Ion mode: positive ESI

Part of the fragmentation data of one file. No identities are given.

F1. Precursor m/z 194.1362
strong (>30%): 166.1047 150.0736 165.0971
medium (5-30%): 194.1362 94.0654 167.1068 73.0470 151.0757
weak (<5%): 168.1021 93.0576 152.0707

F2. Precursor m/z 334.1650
strong (>30%): 202.1049
medium (5-30%): 334.1649 203.1074 73.0469
weak (<5%): 230.1360 75.0262 130.0654 318.1342 158.0966

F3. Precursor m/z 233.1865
strong (>30%): 217.1553 72.0808 100.1121
medium (5-30%): 174.1129 70.0652 218.1568 142.1048 233.1865 144.1205 112.1122 219.1528
weak (<5%): 73.0469 159.1312 162.1129 73.0842 175.1140 146.0815

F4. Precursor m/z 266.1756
strong (>30%): 222.1132
medium (5-30%): 223.1148 238.1439 237.1365 224.1109
weak (<5%): 250.1441 239.1448 73.0470 240.1233

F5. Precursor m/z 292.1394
strong (>30%): 160.0790 73.0470 202.0897 174.0947 232.1185
medium (5-30%): 61.0285 216.0871 75.0262 117.0369 276.1086 144.0478 292.1394 102.0552 116.0527 188.1098 248.1134 161.0806 60.0445 129.0368 55.0178 233.1198 70.0289 147.0836 186.0581 84.0443 203.0916 55.0543 91.0576
weak (<5%): 132.0838 175.0969 188.0920 234.1158 114.0735 217.0888 100.0580 116.0890

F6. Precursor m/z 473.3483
strong (>30%): 103.0577 73.0470 129.0732 131.0526
medium (5-30%): 385.3139 219.1233 75.0262 57.0701 383.2980 147.0659 71.0857 203.0920 101.0421 117.0368 55.0544 115.0575 459.3328 85.1013 371.2975 386.3159 130.0752 104.0593 131.0886 83.0858 239.2369 116.0651 145.0683
weak (<5%): 74.0476 59.0313 205.1074 220.1248 384.3006 327.2719 133.0499 221.1023 55.0180

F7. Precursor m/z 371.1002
strong (>30%): 355.0692
medium (5-30%): 356.0700 159.1376 357.0672 73.0466 371.1002
weak (<5%): 177.0756 125.0957 358.0674 160.1410

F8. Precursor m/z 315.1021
strong (>30%): 299.0709 315.1021
medium (5-30%): 128.1067 300.0720 301.0689
weak (<5%): 156.1379 74.0598

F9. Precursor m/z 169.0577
strong (>30%): 155.1175 169.0577
medium (5-30%): 156.1206 56.0617 57.0698 124.0366 72.0803 73.0467
weak (<5%): 98.0955 96.0055 114.0156 99.0546 111.1159 130.1222 58.0730 100.1118 68.9947 58.0650 73.0645 71.0855 71.0597

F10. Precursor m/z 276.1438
strong (>30%): 276.1438 158.0991 260.1126
medium (5-30%): 170.0627 73.0466 232.1176 144.0471 159.1011 274.1282 261.1143
weak (<5%): 75.0258 186.0939 147.0651 68.0492 142.0677 262.1109 160.0963 171.0648 186.1302 233.1191

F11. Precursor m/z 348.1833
strong (>30%): 230.1386 332.1521 348.1833
medium (5-30%): 304.1572 333.1536 73.0466 231.1403 346.1677 334.1509 305.1584 232.1362
weak (<5%): 258.1334 186.1304 147.0652 306.1552

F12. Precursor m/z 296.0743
strong (>30%): 129.0727 207.0324 203.0913
medium (5-30%): 147.0652 73.0466 180.0088 116.0649 130.0747 281.0508 209.0287 208.0340
weak (<5%): 204.0926 143.0883 101.0414 296.0743 131.0698 116.9825 161.0447 205.0884

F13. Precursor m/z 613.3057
strong (>30%): 191.0914 265.1100
medium (5-30%): 73.0466 367.1599 507.2259 192.0927 266.1111 433.2069 217.1071 318.1490 147.0652 319.1552 508.2274 267.1081 193.0889 393.1756
weak (<5%): 368.1609 293.1408 434.2080 305.1410 509.2244 343.1567 417.1752 291.1255 369.1584

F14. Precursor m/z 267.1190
strong (>30%): 267.1190
medium (5-30%): 251.0879 73.0466
weak (<5%): 252.0906 165.0692 235.0565 253.0877

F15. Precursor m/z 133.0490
strong (>30%): 73.0467 75.0261 102.0732
medium (5-30%): 100.0578 102.0371 86.0421 100.0756 59.0315 59.0492 91.0573
weak (<5%): 103.0204 133.0490 74.0474 118.0692 74.0362 100.1116 130.1050 58.0286 103.0753 123.1167 70.0655 61.0286

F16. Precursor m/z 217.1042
strong (>30%): 217.1042 201.0730
medium (5-30%): 73.0468 202.0756
weak (<5%): 203.0715 185.0418 115.0541 145.0648

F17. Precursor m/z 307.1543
strong (>30%): 217.1043 291.1233 147.0656 73.0468 275.0918 191.0918
medium (5-30%): 218.1069 245.1357 75.0261 307.1543
weak (<5%): 117.0699 276.0941 192.0930 292.1251 201.0728 216.0965 148.0666 149.0624 145.1011 128.0618 257.1355 203.0889

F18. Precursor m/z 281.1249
strong (>30%): 281.1249 265.0937
medium (5-30%): 266.0952 73.0468
weak (<5%): 267.0917

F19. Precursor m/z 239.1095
strong (>30%): 179.0888
medium (5-30%): 223.0786 180.0912 239.1095 107.0492 207.1199
weak (<5%): 219.1201 181.0865

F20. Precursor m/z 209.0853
strong (>30%): 209.0853 193.0541
medium (5-30%): 194.0552
weak (<5%): 137.0459 84.0809 57.0699 70.0652 55.0542 58.0653 56.0621 122.0713 94.0399 98.0971 72.0808 142.1049 89.0419 121.0512

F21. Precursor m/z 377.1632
strong (>30%): 191.0919 377.1632 361.1320 81.0336 75.0262
medium (5-30%): 197.0630 243.0867 129.0729 153.0729 259.1182 333.1367 193.0710 103.0574 243.1226 260.1199 317.1422 288.1147 205.1073 219.0867 129.0367 157.0678 97.0286 189.0763 305.1418 217.1075 235.1181 245.0838 287.1129 69.0334 171.0471 335.1364 148.0658 190.0771 257.1023 147.0656 91.0574

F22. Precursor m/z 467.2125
strong (>30%): 73.0468 361.1318 377.1631 191.0919
medium (5-30%): 333.1369 147.0656 259.1183 217.1075 451.1823 219.0868 287.1131 378.1648 243.0868 193.0710 467.2125 189.0763 362.1335 271.0817 243.1226 315.1442 334.1383 103.0574 204.0998 192.0929 405.1944
weak (<5%): 452.1834 74.0476 197.0628 117.0368 133.0135 129.0364 305.1414 363.1306 331.1569 221.0836 359.1521

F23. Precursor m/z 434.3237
strong (>30%): 418.2923 142.1047 201.1363 160.0973
medium (5-30%): 419.2938 174.1129 200.1286 73.0469 420.2914 272.2099 273.2168 434.3237 112.1121 84.0809 202.1379
weak (<5%): 146.0817 161.0981 116.0890 188.1284 82.0651 143.1067 111.1042 59.0313 72.0808 162.0943 86.0420 175.1141 257.1862 172.0972 96.0808

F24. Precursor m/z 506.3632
strong (>30%): 160.0973 144.1203 174.1129
medium (5-30%): 73.0468 161.0979 116.0890 490.3309 303.2101 157.1278 142.1046 145.1219 162.0943 115.0812 170.1358
weak (<5%): 201.1362 175.1145 146.1172 491.3322 86.0423 156.1203 146.0817 100.0579 492.3305 176.1100 304.2116

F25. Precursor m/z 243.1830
strong (>30%): 228.1600
medium (5-30%): 243.1830 229.1617 83.0855 200.1284 230.1576
weak (<5%): 73.0468 154.1046 162.1133 156.1205

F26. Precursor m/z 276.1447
strong (>30%): 276.1447 260.1135 158.0997
medium (5-30%): 68.0495 73.0469 75.0262 261.1150
weak (<5%): 274.1291 186.0947 159.1017 142.0681 103.0210 170.0630 147.0835 214.1257

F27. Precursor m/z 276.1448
strong (>30%): 276.1448 260.1135 158.0997
medium (5-30%): 68.0495 261.1151
weak (<5%): 73.0468 274.1289 159.1017 75.0261 262.1120 186.0947 147.0837 103.0210 170.0633 142.0682

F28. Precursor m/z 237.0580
strong (>30%): 163.0390
medium (5-30%): 237.0580 221.0630 164.0425 105.0336 73.0468
weak (<5%): 149.0234 133.0648 177.0548

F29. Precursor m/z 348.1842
strong (>30%): 230.1393 332.1530 348.1842
medium (5-30%): 304.1583 73.0469 333.1546 231.1409 258.1343 334.1517 346.1687 140.0891 232.1371 305.1596
weak (<5%): 147.0656 75.0261 306.1562 186.1310

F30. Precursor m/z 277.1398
strong (>30%): 162.0945
medium (5-30%): 261.1086 72.0444 163.0964
weak (<5%): 262.1100 277.1398 164.0919 187.0898
